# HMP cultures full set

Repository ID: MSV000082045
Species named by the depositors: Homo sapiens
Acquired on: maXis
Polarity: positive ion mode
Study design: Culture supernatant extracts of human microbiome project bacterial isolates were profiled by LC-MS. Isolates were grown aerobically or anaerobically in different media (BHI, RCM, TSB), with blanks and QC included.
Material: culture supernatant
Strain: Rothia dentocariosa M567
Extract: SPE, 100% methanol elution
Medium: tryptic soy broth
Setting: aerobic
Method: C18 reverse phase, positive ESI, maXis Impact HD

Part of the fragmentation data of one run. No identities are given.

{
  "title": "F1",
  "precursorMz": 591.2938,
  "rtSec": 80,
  "mz_values": [591.2938,332.1426,223.1557,110.0653,178.1315,251.1514,333.1519,517.7629,361.2021,518.2748,84.0730,424.7247,130.0477,148.0569],
  "intensity_values": [1.000,0.192,0.162,0.141,0.119,0.119,0.102,0.099,0.092,0.090,0.083,0.070,0.068,0.068]
}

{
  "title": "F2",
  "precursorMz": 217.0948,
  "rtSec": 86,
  "mz_values": [144.0750,117.0516,188.1312,190.0647,127.0016,145.0822,128.0417,131.0684,124.0320,198.1143,146.9949,182.9334,84.0344,186.9293],
  "intensity_values": [1.000,0.105,0.090,0.090,0.087,0.087,0.084,0.066,0.063,0.063,0.057,0.057,0.054,0.051]
}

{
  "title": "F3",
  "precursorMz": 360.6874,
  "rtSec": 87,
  "mz_values": [116.0641,110.0655,289.1465,224.1861,176.1148,303.1538,360.6864,317.0573,169.0869,253.1562,158.0921,180.1209,189.1273,256.0413],
  "intensity_values": [1.000,0.515,0.264,0.203,0.199,0.199,0.173,0.165,0.151,0.151,0.147,0.143,0.143,0.143]
}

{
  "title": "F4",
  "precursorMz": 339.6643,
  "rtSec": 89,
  "mz_values": [235.0815,322.1184,304.1034,190.0588,244.1289,315.0661,217.0696,323.1186,165.0708,220.1559,236.0829,156.0723,84.0374,189.0764],
  "intensity_values": [1.000,0.691,0.541,0.377,0.339,0.324,0.273,0.202,0.158,0.156,0.148,0.143,0.130,0.122]
}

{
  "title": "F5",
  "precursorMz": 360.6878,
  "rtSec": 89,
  "mz_values": [116.0661,360.6857,129.0984,289.1606,359.1399,84.0736,336.1259,327.1190,350.1354,337.1324,84.0349,226.1125,305.1619,342.2280],
  "intensity_values": [1.000,0.543,0.529,0.493,0.355,0.330,0.221,0.217,0.167,0.159,0.156,0.149,0.145,0.145]
}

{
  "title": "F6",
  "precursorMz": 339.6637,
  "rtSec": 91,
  "mz_values": [235.0804,322.1116,304.1039,315.0616,244.1289,189.0722,193.0727,217.0701,147.0711,84.0363,190.0604,130.0425,165.0718,294.1125],
  "intensity_values": [1.000,0.467,0.368,0.337,0.335,0.314,0.278,0.260,0.255,0.210,0.198,0.149,0.149,0.132]
}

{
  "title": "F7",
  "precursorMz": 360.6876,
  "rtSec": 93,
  "mz_values": [116.0643,360.6873,129.0961,110.0661,333.0527,84.0728,84.0367,289.1628,289.1173,239.1455,86.0895,207.1486,130.1012,176.1210],
  "intensity_values": [1.000,0.708,0.535,0.460,0.402,0.286,0.251,0.193,0.188,0.183,0.178,0.163,0.158,0.151]
}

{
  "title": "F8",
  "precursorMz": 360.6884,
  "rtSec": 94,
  "mz_values": [360.6880,116.0640,110.0661,289.1546,129.0945,84.0377,317.1049,86.0904,281.1589,333.0582,84.0733,253.1275,336.1344,290.1610],
  "intensity_values": [1.000,0.785,0.737,0.511,0.335,0.282,0.199,0.192,0.162,0.160,0.146,0.144,0.133,0.128]
}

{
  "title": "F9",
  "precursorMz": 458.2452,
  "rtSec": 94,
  "mz_values": [261.1208,360.6903,203.1015,197.1254,341.2523,361.1907,129.0973,456.3163,244.1276,262.1235,86.0921,155.0740,116.0664,136.0776],
  "intensity_values": [1.000,0.951,0.625,0.542,0.356,0.310,0.296,0.269,0.238,0.197,0.192,0.178,0.151,0.145]
}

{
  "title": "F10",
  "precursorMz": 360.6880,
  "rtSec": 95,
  "mz_values": [116.0646,110.0658,360.6889,129.0954,239.1486,303.1565,289.1603,199.1754,84.0741,197.1274,226.1214,86.0915,329.6753,317.1057],
  "intensity_values": [1.000,0.612,0.556,0.409,0.225,0.213,0.175,0.170,0.166,0.163,0.156,0.149,0.125,0.095]
}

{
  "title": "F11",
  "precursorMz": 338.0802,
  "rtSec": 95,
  "mz_values": [315.0644,297.0538,271.0739,120.0771,316.0625,219.1481,227.1048,86.0863,227.0099,167.1197,313.0696,126.1298,317.1076,193.0741],
  "intensity_values": [1.000,0.278,0.219,0.168,0.168,0.138,0.116,0.107,0.107,0.103,0.098,0.096,0.094,0.079]
}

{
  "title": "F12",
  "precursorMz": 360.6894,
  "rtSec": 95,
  "mz_values": [116.0652,110.0653,360.6875,129.0988,289.1595,86.0895,199.1777,312.1576,303.1591,88.0325,84.0744,199.0689,252.1564,246.1246],
  "intensity_values": [1.000,0.693,0.590,0.443,0.421,0.247,0.189,0.160,0.145,0.138,0.113,0.107,0.098,0.085]
}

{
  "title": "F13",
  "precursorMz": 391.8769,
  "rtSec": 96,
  "mz_values": [244.1286,129.0982,84.0720,130.0424,86.0888,197.1288,226.1251,217.1290,270.1796,147.0685,199.0019,332.6572,189.0582,245.1254],
  "intensity_values": [1.000,0.417,0.383,0.340,0.260,0.247,0.247,0.238,0.226,0.208,0.183,0.174,0.153,0.153]
}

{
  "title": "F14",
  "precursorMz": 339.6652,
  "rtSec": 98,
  "mz_values": [235.0843,322.1149,190.0590,147.0747,193.0676,207.0884,165.0749,130.0481,244.1255,315.0646,304.1017,337.1125,211.1414,86.0906],
  "intensity_values": [1.000,0.511,0.294,0.280,0.266,0.248,0.202,0.181,0.156,0.145,0.131,0.128,0.121,0.117]
}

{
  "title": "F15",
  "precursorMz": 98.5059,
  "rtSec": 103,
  "mz_values": [86.9970,96.0026,86.0010],
  "intensity_values": [1.000,0.781,0.082]
}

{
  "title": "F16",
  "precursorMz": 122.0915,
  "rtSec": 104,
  "mz_values": [105.0633,122.0902,79.0470,113.9586,77.0280,96.9907,106.0700,105.9432],
  "intensity_values": [1.000,0.313,0.107,0.062,0.058,0.045,0.041,0.036]
}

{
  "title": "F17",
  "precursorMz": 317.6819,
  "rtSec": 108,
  "mz_values": [136.0716,244.1284,129.0974,286.1641,227.1008,147.0724,244.1655,84.0734,292.1656,102.0493,199.1139,84.0363,137.0719,147.0398],
  "intensity_values": [1.000,0.606,0.413,0.364,0.282,0.258,0.250,0.212,0.166,0.154,0.151,0.149,0.109,0.108]
}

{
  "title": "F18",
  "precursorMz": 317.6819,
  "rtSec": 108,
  "mz_values": [136.0710,244.1273,129.0965,286.1647,84.0737,84.0369,119.0438,244.1642,147.0732,227.1023,130.0443,292.1658,147.0390,199.1134],
  "intensity_values": [1.000,0.656,0.495,0.335,0.274,0.219,0.215,0.198,0.194,0.183,0.180,0.177,0.127,0.115]
}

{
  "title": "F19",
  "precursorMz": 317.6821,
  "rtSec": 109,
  "mz_values": [136.0712,244.1286,129.0975,286.1664,227.1012,84.0738,292.1670,147.0723,244.1634,119.0442,256.1662,130.0467,84.0368,102.0491],
  "intensity_values": [1.000,0.603,0.524,0.422,0.313,0.228,0.206,0.176,0.156,0.128,0.126,0.122,0.101,0.091]
}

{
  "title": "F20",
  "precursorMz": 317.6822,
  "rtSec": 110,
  "mz_values": [136.0711,244.1283,286.1661,129.0971,147.0731,227.1025,244.1658,292.1664,84.0740,84.0378,119.0439,130.0450,199.1125,102.0483],
  "intensity_values": [1.000,0.665,0.569,0.503,0.237,0.221,0.219,0.212,0.176,0.175,0.164,0.157,0.147,0.121]
}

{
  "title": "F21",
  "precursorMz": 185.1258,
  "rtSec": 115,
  "mz_values": [185.1260,86.0894,112.1063,157.1329,140.1025,84.9534,114.0833,113.0274,159.9613,83.0156,167.0127,128.0444,163.9373,98.9637],
  "intensity_values": [1.000,0.504,0.135,0.118,0.094,0.057,0.057,0.033,0.032,0.029,0.027,0.025,0.025,0.023]
}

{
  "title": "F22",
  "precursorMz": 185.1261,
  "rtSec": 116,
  "mz_values": [185.1267,86.0898,112.1065,140.1037,157.1291,87.0926,158.1336,134.9618,86.0687,139.1144,159.9650,114.0858,173.0234,95.0777],
  "intensity_values": [1.000,0.341,0.137,0.102,0.088,0.031,0.024,0.023,0.023,0.023,0.022,0.022,0.021,0.018]
}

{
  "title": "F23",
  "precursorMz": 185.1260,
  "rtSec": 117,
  "mz_values": [185.1262,86.0900,157.1311,140.1015,112.1060,114.0854,129.1315,162.9733,119.0123,139.1159,87.0919,166.0894,169.0413,181.9539],
  "intensity_values": [1.000,0.327,0.184,0.150,0.115,0.072,0.027,0.023,0.023,0.022,0.020,0.020,0.020,0.020]
}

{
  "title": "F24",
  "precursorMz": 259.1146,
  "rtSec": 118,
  "mz_values": [259.1147,84.0752,158.9875,257.2682,130.0585,129.0969,130.0834,98.9747,136.0710,88.0322,164.8516,197.1173,131.9676,214.0121],
  "intensity_values": [1.000,0.179,0.158,0.137,0.134,0.131,0.110,0.107,0.100,0.096,0.096,0.076,0.072,0.072]
}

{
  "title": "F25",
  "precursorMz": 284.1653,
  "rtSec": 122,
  "mz_values": [86.0888,116.0675,84.0365,110.0663,166.0566,117.0664,143.1116,156.0785,171.0766,251.1584,224.0812,198.0980,111.1151,120.0768],
  "intensity_values": [1.000,0.856,0.192,0.123,0.110,0.103,0.103,0.103,0.100,0.100,0.097,0.095,0.090,0.090]
}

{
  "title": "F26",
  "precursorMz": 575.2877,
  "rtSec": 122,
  "mz_values": [575.2792,217.1339,428.2161,120.0761,245.1276,213.1228,331.1614,198.1096,489.2719,246.1286,216.0930,226.1150,84.0388,238.1385],
  "intensity_values": [1.000,0.510,0.452,0.306,0.248,0.197,0.176,0.173,0.169,0.141,0.139,0.129,0.099,0.099]
}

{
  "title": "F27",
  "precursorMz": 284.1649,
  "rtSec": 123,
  "mz_values": [116.0664,86.0889,110.0671,84.0739,129.0950,143.1144,251.1477,244.1211,209.0440,87.0906,240.7994,274.1295,232.9239,234.1406],
  "intensity_values": [1.000,0.665,0.287,0.259,0.259,0.239,0.151,0.135,0.110,0.101,0.087,0.087,0.071,0.071]
}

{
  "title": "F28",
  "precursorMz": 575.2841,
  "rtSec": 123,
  "mz_values": [575.2889,213.1223,245.1289,428.2168,120.0758,331.1603,217.1352,226.1184,217.0852,198.1223,332.1647,246.1356,470.2478,323.1729],
  "intensity_values": [1.000,0.679,0.570,0.552,0.426,0.392,0.388,0.283,0.230,0.200,0.178,0.158,0.146,0.129]
}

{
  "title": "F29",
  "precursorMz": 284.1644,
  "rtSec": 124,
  "mz_values": [116.0656,86.0907,143.1125,129.0922,110.0653,267.8511,84.0749,223.1559,117.9852,84.0380,209.0424,244.1353,280.1523,252.1514],
  "intensity_values": [1.000,0.537,0.528,0.337,0.207,0.195,0.191,0.183,0.150,0.134,0.134,0.134,0.130,0.122]
}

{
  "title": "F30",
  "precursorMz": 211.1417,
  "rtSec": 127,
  "mz_values": [211.1433,86.0879,155.1488,98.0514,116.0654,110.0537,182.1244,114.0477,135.0863,138.1243,81.0609,206.0097,209.1244,188.9989],
  "intensity_values": [1.000,0.164,0.140,0.061,0.042,0.039,0.035,0.033,0.033,0.033,0.032,0.032,0.032,0.031]
}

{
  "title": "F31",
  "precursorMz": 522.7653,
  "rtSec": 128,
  "mz_values": [332.1449,86.0896,522.7627,148.0573,84.0737,129.0979,356.1871,235.0910,185.0891,131.1123,242.1466,472.2383,333.1534,357.1932],
  "intensity_values": [1.000,0.886,0.328,0.317,0.263,0.259,0.219,0.203,0.192,0.165,0.163,0.147,0.126,0.109]
}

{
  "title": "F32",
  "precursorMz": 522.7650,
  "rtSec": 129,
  "mz_values": [86.0888,332.1435,129.0997,148.0550,235.0955,472.2328,84.0388,356.1870,245.0794,102.0527,239.1447,333.1483,138.1213,185.0868],
  "intensity_values": [1.000,0.604,0.419,0.264,0.250,0.248,0.207,0.200,0.198,0.180,0.169,0.159,0.153,0.153]
}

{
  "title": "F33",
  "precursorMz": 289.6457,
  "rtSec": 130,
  "mz_values": [86.0896,84.0375,120.0755,129.0971,245.1186,217.1322,229.1530,218.0742,162.0749,217.0797,103.0512,183.1460,102.0479,106.0382],
  "intensity_values": [1.000,0.880,0.870,0.438,0.362,0.312,0.293,0.272,0.261,0.239,0.232,0.228,0.199,0.199]
}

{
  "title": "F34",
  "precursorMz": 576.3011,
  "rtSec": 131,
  "mz_values": [314.1701,576.2997,110.0650,217.1170,419.7192,266.1237,245.1277,428.2144,155.0880,315.1714,468.2456,235.1178,420.2216,229.1534],
  "intensity_values": [1.000,0.600,0.323,0.298,0.276,0.274,0.256,0.215,0.211,0.197,0.173,0.165,0.165,0.156]
}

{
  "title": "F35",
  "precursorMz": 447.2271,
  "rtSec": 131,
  "mz_values": [447.2282,86.0886,342.1856,316.1885,229.0984,201.1017,104.0459,366.2006,136.0715,230.1371,378.2035,211.1455,432.2346,396.2074],
  "intensity_values": [1.000,0.673,0.601,0.548,0.514,0.488,0.475,0.386,0.276,0.232,0.222,0.218,0.215,0.179]
}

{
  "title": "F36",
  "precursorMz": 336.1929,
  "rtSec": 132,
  "mz_values": [110.0656,244.1654,120.0757,86.0887,223.1068,84.0743,233.1654,188.0682,226.1261,147.1084,298.1499,129.0966,240.1283,266.1589],
  "intensity_values": [1.000,0.922,0.822,0.648,0.550,0.494,0.425,0.363,0.223,0.221,0.205,0.171,0.168,0.167]
}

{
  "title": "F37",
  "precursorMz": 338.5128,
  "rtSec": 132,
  "mz_values": [110.0654,244.1640,84.0733,120.0757,129.0982,147.1080,130.0806,226.1267,217.1319,312.1514,240.1236,298.1554,245.1650,226.1514],
  "intensity_values": [1.000,0.984,0.368,0.332,0.257,0.236,0.236,0.194,0.192,0.170,0.156,0.118,0.115,0.103]
}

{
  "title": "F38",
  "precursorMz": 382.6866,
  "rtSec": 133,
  "mz_values": [244.1643,167.0782,341.6820,196.0583,259.0743,195.0734,217.1317,84.0371,102.0489,185.0903,84.0729,110.0656,129.0967,120.0762],
  "intensity_values": [1.000,0.458,0.328,0.327,0.283,0.268,0.234,0.196,0.188,0.170,0.165,0.148,0.145,0.134]
}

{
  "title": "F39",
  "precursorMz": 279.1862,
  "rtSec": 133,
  "mz_values": [116.0645,129.0975,84.0743,230.1477,86.0894,256.1662,130.1003,208.1568,84.0380,185.1629,120.0783,212.1358,231.1555,100.1060],
  "intensity_values": [1.000,0.513,0.369,0.281,0.200,0.112,0.098,0.092,0.077,0.077,0.074,0.069,0.061,0.057]
}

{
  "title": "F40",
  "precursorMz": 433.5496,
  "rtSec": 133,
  "mz_values": [388.1686,86.0885,217.1148,388.6666,110.0643,221.1036,314.1703,285.0987,129.0981,157.1317,207.1217,84.0731,310.1405,193.1047],
  "intensity_values": [1.000,0.661,0.618,0.419,0.406,0.342,0.318,0.241,0.207,0.196,0.181,0.174,0.169,0.159]
}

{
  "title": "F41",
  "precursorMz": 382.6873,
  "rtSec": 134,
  "mz_values": [244.1650,110.0648,84.0366,167.0782,196.0597,363.1776,195.0765,147.1091,217.1305,102.0473,315.1537,155.0907,341.6852,84.0747],
  "intensity_values": [1.000,0.510,0.455,0.441,0.413,0.313,0.306,0.231,0.222,0.218,0.202,0.193,0.187,0.186]
}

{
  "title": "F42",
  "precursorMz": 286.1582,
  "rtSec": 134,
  "mz_values": [215.1379,86.0891,243.1336,213.0871,120.0751,197.1262,88.0337,84.0368,230.1115,216.1365,245.1281,102.0494,244.1365,129.0594],
  "intensity_values": [1.000,0.702,0.645,0.560,0.498,0.463,0.360,0.345,0.279,0.234,0.184,0.176,0.173,0.161]
}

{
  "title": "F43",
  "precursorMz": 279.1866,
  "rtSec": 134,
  "mz_values": [129.0970,116.0629,86.0895,84.0706,120.0776,87.0980,230.1473,243.1334,231.1614,242.1939,192.1489,250.8081,165.0956,214.1608],
  "intensity_values": [1.000,0.695,0.417,0.256,0.253,0.249,0.172,0.161,0.151,0.147,0.137,0.137,0.126,0.126]
}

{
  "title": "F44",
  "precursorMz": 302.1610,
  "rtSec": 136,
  "mz_values": [197.1265,244.1281,130.0456,136.0711,84.0370,169.1305,227.1008,233.1271,261.1237,147.0730,215.1264,245.1319,86.0904,102.0499],
  "intensity_values": [1.000,0.914,0.742,0.678,0.444,0.423,0.358,0.347,0.297,0.277,0.238,0.127,0.126,0.107]
}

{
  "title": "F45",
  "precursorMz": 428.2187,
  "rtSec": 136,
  "mz_values": [380.1726,269.1057,110.0658,217.1171,380.6758,86.0897,166.0578,84.0365,101.0641,314.1708,296.1581,183.1470,397.1660,366.1727],
  "intensity_values": [1.000,0.480,0.478,0.427,0.293,0.281,0.262,0.182,0.181,0.166,0.161,0.156,0.150,0.137]
}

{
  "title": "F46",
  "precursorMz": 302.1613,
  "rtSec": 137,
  "mz_values": [136.0711,130.0435,84.0372,244.1271,197.1257,227.0995,233.1305,115.0795,86.0905,261.1206,147.0736,107.0423,169.1278,137.0689],
  "intensity_values": [1.000,0.915,0.840,0.728,0.715,0.525,0.453,0.387,0.375,0.366,0.268,0.266,0.245,0.196]
}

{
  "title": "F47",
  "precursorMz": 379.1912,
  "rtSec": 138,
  "mz_values": [157.0935,120.0603,185.0876,86.0892,136.0720,87.0489,84.0738,102.0466,227.1038,199.1011,173.1312,156.0750,84.0378,223.1048],
  "intensity_values": [1.000,0.773,0.654,0.640,0.493,0.398,0.358,0.329,0.314,0.268,0.216,0.214,0.208,0.197]
}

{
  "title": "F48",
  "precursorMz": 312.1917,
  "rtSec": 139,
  "mz_values": [139.1190,195.1108,167.1138,86.0902,196.1165,122.0932,120.0766,140.1220,84.0730,310.2124,110.0917,272.1346,116.0648,129.0992],
  "intensity_values": [1.000,0.966,0.801,0.136,0.136,0.132,0.131,0.129,0.103,0.095,0.080,0.079,0.068,0.065]
}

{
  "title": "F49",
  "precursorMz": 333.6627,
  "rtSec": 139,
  "mz_values": [86.0890,136.0711,300.1548,229.1166,203.1003,185.0906,106.0444,201.1197,147.0739,218.1136,233.1292,137.0752,159.0707,143.1143],
  "intensity_values": [1.000,0.996,0.753,0.542,0.495,0.199,0.194,0.127,0.110,0.108,0.104,0.099,0.094,0.091]
}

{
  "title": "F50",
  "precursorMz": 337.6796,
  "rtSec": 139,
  "mz_values": [244.1284,143.1139,147.0723,233.1275,171.1095,261.1222,130.0452,245.1314,227.1010,136.0714,84.0373,144.1167,268.1669,262.1272],
  "intensity_values": [1.000,0.731,0.181,0.164,0.161,0.142,0.130,0.112,0.104,0.076,0.056,0.046,0.044,0.023]
}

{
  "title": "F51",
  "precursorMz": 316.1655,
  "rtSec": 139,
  "mz_values": [272.1353,229.1533,183.1213,200.1479,112.0817,188.0916,104.0467,213.0861,84.0380,129.0974,227.1118,120.0748,86.0891,255.1103],
  "intensity_values": [1.000,0.328,0.264,0.235,0.217,0.184,0.175,0.130,0.125,0.120,0.116,0.096,0.086,0.085]
}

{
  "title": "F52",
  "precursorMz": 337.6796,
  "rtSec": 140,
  "mz_values": [244.1280,143.1141,147.0723,130.0446,233.1257,171.1089,261.1223,136.0707,245.1310,227.1007,84.0380,144.1170,115.0827,101.0653],
  "intensity_values": [1.000,0.706,0.232,0.194,0.182,0.181,0.125,0.123,0.121,0.108,0.072,0.051,0.035,0.030]
}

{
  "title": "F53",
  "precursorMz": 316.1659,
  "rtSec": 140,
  "mz_values": [272.1358,129.0968,120.0753,130.0453,112.0811,84.0361,183.1225,229.1583,84.0741,104.0471,200.1470,213.0840,222.1176,244.1289],
  "intensity_values": [1.000,0.612,0.508,0.390,0.344,0.334,0.288,0.248,0.207,0.171,0.165,0.139,0.129,0.124]
}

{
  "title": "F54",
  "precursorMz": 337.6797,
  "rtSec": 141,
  "mz_values": [244.1273,143.1135,233.1263,171.1084,147.0746,130.0459,227.1003,245.1295,261.1214,84.0372,136.0721,120.0749,144.1162,129.0972],
  "intensity_values": [1.000,0.639,0.239,0.207,0.196,0.178,0.178,0.135,0.129,0.116,0.113,0.064,0.064,0.058]
}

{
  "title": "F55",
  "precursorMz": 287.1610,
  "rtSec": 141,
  "mz_values": [116.0652,214.1283,186.1335,120.0743,127.0830,142.0931,112.0806,169.1050,117.0689,155.0772,197.0982,110.0662,215.1302,156.0905],
  "intensity_values": [1.000,0.483,0.241,0.236,0.201,0.189,0.145,0.109,0.095,0.083,0.076,0.068,0.062,0.050]
}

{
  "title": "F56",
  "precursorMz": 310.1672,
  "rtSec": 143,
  "mz_values": [244.1643,104.0468,147.1087,217.1320,245.1490,245.1633,120.0755,84.0731,129.0970,130.0817,286.1662,226.1521,105.0494,106.0424],
  "intensity_values": [1.000,0.817,0.189,0.153,0.148,0.148,0.145,0.142,0.141,0.119,0.077,0.069,0.049,0.043]
}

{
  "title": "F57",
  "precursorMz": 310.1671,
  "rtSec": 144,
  "mz_values": [104.0471,244.1644,147.1086,84.0732,217.1321,245.1680,120.0758,129.0981,286.1647,245.1291,226.1537,130.0812,116.0645,105.0495],
  "intensity_values": [1.000,0.914,0.175,0.166,0.165,0.152,0.142,0.137,0.125,0.119,0.115,0.094,0.061,0.046]
}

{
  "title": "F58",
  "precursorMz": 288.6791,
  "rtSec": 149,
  "mz_values": [110.0658,116.0654,251.1499,223.1543,86.0896,178.1312,252.1525,161.1061,117.0684,224.1578,111.0680,138.0615,83.0526,183.1467],
  "intensity_values": [1.000,0.925,0.574,0.431,0.331,0.183,0.082,0.057,0.054,0.054,0.053,0.044,0.028,0.027]
}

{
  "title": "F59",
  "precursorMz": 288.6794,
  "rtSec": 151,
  "mz_values": [110.0659,116.0648,223.1542,251.1494,178.1304,86.0897,252.1537,111.0686,224.1558,87.0938,138.0649,183.1505,93.0395,161.1046],
  "intensity_values": [1.000,0.724,0.394,0.375,0.173,0.160,0.077,0.053,0.046,0.036,0.036,0.028,0.025,0.025]
}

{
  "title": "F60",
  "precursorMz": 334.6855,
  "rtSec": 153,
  "mz_values": [201.1218,212.1010,229.1539,86.0894,167.0785,156.0987,184.1044,125.0665,229.1156,141.0984,195.0731,202.1243,309.1492,230.1582],
  "intensity_values": [1.000,0.534,0.450,0.358,0.170,0.143,0.120,0.117,0.096,0.093,0.093,0.086,0.078,0.071]
}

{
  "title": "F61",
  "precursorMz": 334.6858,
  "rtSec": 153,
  "mz_values": [201.1213,212.1019,229.1537,86.0894,156.0978,184.1037,167.0770,202.1257,141.0977,229.1164,125.0661,309.1526,213.1041,326.1742],
  "intensity_values": [1.000,0.590,0.513,0.381,0.224,0.131,0.123,0.097,0.091,0.086,0.083,0.076,0.072,0.070]
}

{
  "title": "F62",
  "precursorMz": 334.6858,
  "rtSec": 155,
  "mz_values": [201.1204,86.0892,229.1515,212.1026,143.1151,184.1035,141.0972,156.0975,202.1243,183.1443,125.0679,306.1517,213.0830,237.1359],
  "intensity_values": [1.000,0.800,0.590,0.550,0.159,0.151,0.145,0.121,0.113,0.108,0.106,0.104,0.101,0.098]
}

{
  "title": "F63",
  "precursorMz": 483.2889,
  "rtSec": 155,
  "mz_values": [215.1374,211.1426,183.1465,216.1400,86.0890,417.7406,308.1972,316.1867,195.1104,409.2436,84.0364,316.6922,126.0508,418.2436],
  "intensity_values": [1.000,0.198,0.166,0.139,0.117,0.083,0.062,0.058,0.048,0.047,0.043,0.043,0.041,0.041]
}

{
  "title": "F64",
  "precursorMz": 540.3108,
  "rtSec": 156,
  "mz_values": [215.1378,200.1377,228.1332,86.0891,183.1468,155.1144,141.0974,216.1403,211.1434,417.7409,308.1973,409.2412,183.1104,201.1413],
  "intensity_values": [1.000,0.658,0.200,0.179,0.126,0.111,0.110,0.103,0.100,0.091,0.083,0.074,0.069,0.068]
}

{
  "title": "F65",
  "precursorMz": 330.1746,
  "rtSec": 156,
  "mz_values": [118.0808,169.0939,102.0488,120.0757,217.1328,141.0981,316.1670,84.0368,298.1545,183.1104,229.1169,245.1274,193.1137,227.1010],
  "intensity_values": [1.000,0.890,0.692,0.674,0.506,0.492,0.481,0.379,0.374,0.300,0.297,0.294,0.263,0.255]
}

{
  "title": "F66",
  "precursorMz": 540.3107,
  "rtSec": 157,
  "mz_values": [215.1378,200.1377,86.0896,228.1320,183.1450,216.1415,417.7401,155.1149,201.1404,316.1848,409.2480,537.3065,141.0983,211.1409],
  "intensity_values": [1.000,0.692,0.190,0.178,0.119,0.119,0.115,0.107,0.082,0.074,0.074,0.073,0.071,0.071]
}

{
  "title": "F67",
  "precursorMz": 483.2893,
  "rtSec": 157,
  "mz_values": [215.1376,183.1466,211.1434,216.1409,417.7375,86.0888,308.1971,316.1878,418.2389,367.2197,294.1812,126.0502,317.1920,84.0378],
  "intensity_values": [1.000,0.162,0.121,0.106,0.092,0.092,0.065,0.053,0.051,0.035,0.034,0.033,0.032,0.031]
}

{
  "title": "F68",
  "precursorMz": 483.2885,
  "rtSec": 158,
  "mz_values": [215.1381,211.1427,183.1474,86.0890,216.1415,308.1948,316.1889,195.1106,84.0357,126.0532,417.7413,391.2354,409.2521,169.1314],
  "intensity_values": [1.000,0.216,0.206,0.137,0.119,0.115,0.085,0.078,0.062,0.060,0.059,0.058,0.057,0.051]
}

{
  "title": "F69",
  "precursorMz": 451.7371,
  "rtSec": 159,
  "mz_values": [120.0755,229.1538,212.1006,350.1351,435.2230,86.0895,184.1049,116.0654,167.0794,230.1588,309.1466,207.1116,440.2486,235.1062],
  "intensity_values": [1.000,0.988,0.256,0.178,0.170,0.166,0.134,0.122,0.121,0.119,0.110,0.108,0.101,0.101]
}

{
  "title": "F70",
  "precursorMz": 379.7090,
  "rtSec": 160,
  "mz_values": [118.0809,217.1314,245.1267,344.1813,227.1010,143.1136,268.1664,102.0486,120.0759,171.1113,84.0375,229.1175,199.1046,169.0940],
  "intensity_values": [1.000,0.877,0.730,0.729,0.650,0.594,0.590,0.583,0.483,0.374,0.316,0.286,0.179,0.159]
}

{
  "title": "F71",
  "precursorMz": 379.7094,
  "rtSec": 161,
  "mz_values": [344.1830,217.1318,118.0806,171.1112,245.1276,120.0760,102.0487,143.1123,227.1017,268.1628,229.1140,199.1062,84.0384,183.1086],
  "intensity_values": [1.000,0.978,0.836,0.787,0.751,0.659,0.634,0.514,0.492,0.477,0.419,0.349,0.304,0.245]
}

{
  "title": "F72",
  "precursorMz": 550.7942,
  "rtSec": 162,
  "mz_values": [230.1136,326.2097,136.0708,365.2191,155.0782,235.1430,337.2259,213.0855,86.0892,231.1139,229.1503,263.1452,133.0583,399.2004],
  "intensity_values": [1.000,0.310,0.256,0.179,0.166,0.152,0.125,0.093,0.086,0.081,0.081,0.077,0.075,0.067]
}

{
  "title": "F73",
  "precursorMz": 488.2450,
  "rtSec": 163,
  "mz_values": [116.0661,229.1547,326.2034,247.1548,134.0692,136.0705,454.2408,217.1360,141.0992,86.0894,215.1388,198.1223,201.1187,263.1359],
  "intensity_values": [1.000,0.970,0.676,0.598,0.321,0.258,0.243,0.231,0.207,0.204,0.201,0.177,0.177,0.156]
}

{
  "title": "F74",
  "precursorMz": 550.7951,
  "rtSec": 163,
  "mz_values": [230.1116,326.2073,136.0715,365.2200,217.1334,337.2270,155.0771,86.0905,183.1434,133.0561,245.1257,229.1546,231.1145,263.1384],
  "intensity_values": [1.000,0.287,0.267,0.233,0.179,0.164,0.151,0.143,0.135,0.123,0.110,0.109,0.105,0.101]
}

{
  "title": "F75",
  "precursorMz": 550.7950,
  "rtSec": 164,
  "mz_values": [230.1124,326.2061,136.0706,365.2191,155.0780,229.1535,116.0658,183.1449,263.1367,439.2930,86.0903,215.1361,211.1392,337.2234],
  "intensity_values": [1.000,0.458,0.432,0.325,0.288,0.250,0.249,0.236,0.198,0.182,0.174,0.174,0.169,0.147]
}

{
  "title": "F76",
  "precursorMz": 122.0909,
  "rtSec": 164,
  "mz_values": [105.0639,122.0919,106.0679,88.0182,105.0430,79.0471,80.0400,99.9409,105.0150],
  "intensity_values": [1.000,0.198,0.125,0.054,0.052,0.045,0.043,0.042,0.038]
}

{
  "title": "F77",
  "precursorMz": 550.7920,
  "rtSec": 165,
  "mz_values": [326.2061,230.1078,437.7331,229.1515,136.0712,325.1822,197.1379,327.2088,263.1375,116.0688,337.2224,245.1372,155.0784,141.0995],
  "intensity_values": [1.000,0.385,0.338,0.280,0.246,0.240,0.194,0.188,0.178,0.166,0.163,0.157,0.154,0.151]
}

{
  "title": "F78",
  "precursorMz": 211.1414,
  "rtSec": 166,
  "mz_values": [211.1420,86.0882,183.1455,114.0891,138.1226,154.0724,87.0935,155.1524,167.1158,90.8981,208.0735,80.0378],
  "intensity_values": [1.000,0.102,0.090,0.065,0.063,0.059,0.046,0.044,0.039,0.038,0.038,0.027]
}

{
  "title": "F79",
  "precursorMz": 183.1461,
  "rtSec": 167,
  "mz_values": [156.1336,183.1446,85.0591,159.0671,159.9696,131.9687,157.1333,123.0789,141.9586,109.0621,161.1012,120.0410,176.0768,155.1175],
  "intensity_values": [1.000,0.484,0.138,0.126,0.126,0.113,0.105,0.101,0.094,0.088,0.078,0.067,0.059,0.057]
}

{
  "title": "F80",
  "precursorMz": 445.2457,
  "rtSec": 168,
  "mz_values": [229.1526,136.0710,235.1446,383.2273,399.2003,360.1906,286.1829,217.1280,155.0810,230.1620,384.2285,245.1301,233.1306,263.1307],
  "intensity_values": [1.000,0.718,0.627,0.508,0.436,0.345,0.241,0.238,0.235,0.188,0.176,0.166,0.160,0.157]
}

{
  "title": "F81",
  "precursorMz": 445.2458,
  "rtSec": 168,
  "mz_values": [136.0715,86.0912,383.2312,229.1534,235.1469,114.0872,116.0682,217.1351,351.1621,230.1586,299.0312,384.2434,153.0474,247.1402],
  "intensity_values": [1.000,0.733,0.668,0.388,0.280,0.228,0.220,0.216,0.211,0.172,0.172,0.172,0.168,0.168]
}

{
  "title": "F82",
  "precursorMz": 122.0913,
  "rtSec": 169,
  "mz_values": [105.0642,122.0927,106.0670,79.0435,80.0494],
  "intensity_values": [1.000,0.270,0.168,0.062,0.047]
}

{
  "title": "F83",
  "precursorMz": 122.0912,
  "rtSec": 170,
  "mz_values": [105.0631,122.0914,79.0449,93.0108,93.0663,77.0357,106.0646],
  "intensity_values": [1.000,0.649,0.092,0.089,0.089,0.061,0.050]
}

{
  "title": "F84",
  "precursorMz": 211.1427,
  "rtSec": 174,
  "mz_values": [211.1416,98.0537,86.0901,183.1470,154.0671,138.1251,114.0854,155.1507,183.0878,188.0233,153.0531,181.1257,125.0893,165.1019],
  "intensity_values": [1.000,0.173,0.141,0.135,0.126,0.090,0.071,0.064,0.046,0.042,0.041,0.041,0.039,0.039]
}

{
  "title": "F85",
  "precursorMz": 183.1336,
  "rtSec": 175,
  "mz_values": [183.1329,159.9646,90.9378,131.9674,141.9522,123.0886,123.0753,155.1144,177.9769,160.0544,147.9698,82.0581,125.9562,154.1404],
  "intensity_values": [1.000,0.416,0.303,0.232,0.199,0.159,0.144,0.141,0.138,0.122,0.116,0.101,0.095,0.095]
}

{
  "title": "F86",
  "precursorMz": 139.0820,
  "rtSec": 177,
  "mz_values": [139.0807,121.0671,88.0125,95.0017,134.9998,109.0739,122.0734,110.0454,95.0412,97.9790],
  "intensity_values": [1.000,0.244,0.099,0.085,0.081,0.078,0.078,0.071,0.049,0.046]
}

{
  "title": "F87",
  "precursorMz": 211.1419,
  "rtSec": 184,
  "mz_values": [211.1423,86.0906,183.1443,154.0695,98.0558,115.0901,114.0834,96.0773,138.1248,155.1521,149.0571,194.1169,197.1292,127.0802],
  "intensity_values": [1.000,0.143,0.124,0.064,0.062,0.057,0.056,0.055,0.052,0.048,0.046,0.040,0.039,0.036]
}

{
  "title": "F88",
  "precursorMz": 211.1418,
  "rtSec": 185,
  "mz_values": [211.1437,86.0883,154.0694,98.0542,115.0499,126.0368,102.0835,176.9984,154.0350,176.9754,186.0136,190.0851,143.9903,183.1390],
  "intensity_values": [1.000,0.160,0.115,0.080,0.041,0.041,0.039,0.037,0.035,0.035,0.033,0.033,0.031,0.031]
}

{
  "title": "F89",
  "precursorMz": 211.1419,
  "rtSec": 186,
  "mz_values": [211.1430,86.0886,183.1488,114.0814,140.0235,143.0373,143.9925,154.0727,84.9541,125.9809,137.0620,146.9359,194.1150,207.0325],
  "intensity_values": [1.000,0.160,0.115,0.072,0.043,0.043,0.043,0.043,0.042,0.032,0.028,0.028,0.028,0.028]
}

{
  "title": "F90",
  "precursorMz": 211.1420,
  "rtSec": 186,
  "mz_values": [211.1416,86.0886,138.1258,183.1467,154.0694,98.0536,99.0542,180.0838,207.1429,140.0399,90.0070,148.9951,100.0684,188.0207],
  "intensity_values": [1.000,0.104,0.078,0.063,0.062,0.056,0.056,0.047,0.042,0.037,0.036,0.035,0.034,0.033]
}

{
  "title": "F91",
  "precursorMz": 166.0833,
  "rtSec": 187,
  "mz_values": [120.0759,84.9525,143.9890,149.0499,83.0416,107.0458,109.0673,139.1181,125.9833,140.0421,120.9682,125.0244,102.9653,123.0903],
  "intensity_values": [1.000,0.725,0.144,0.121,0.118,0.105,0.105,0.102,0.089,0.085,0.082,0.082,0.075,0.072]
}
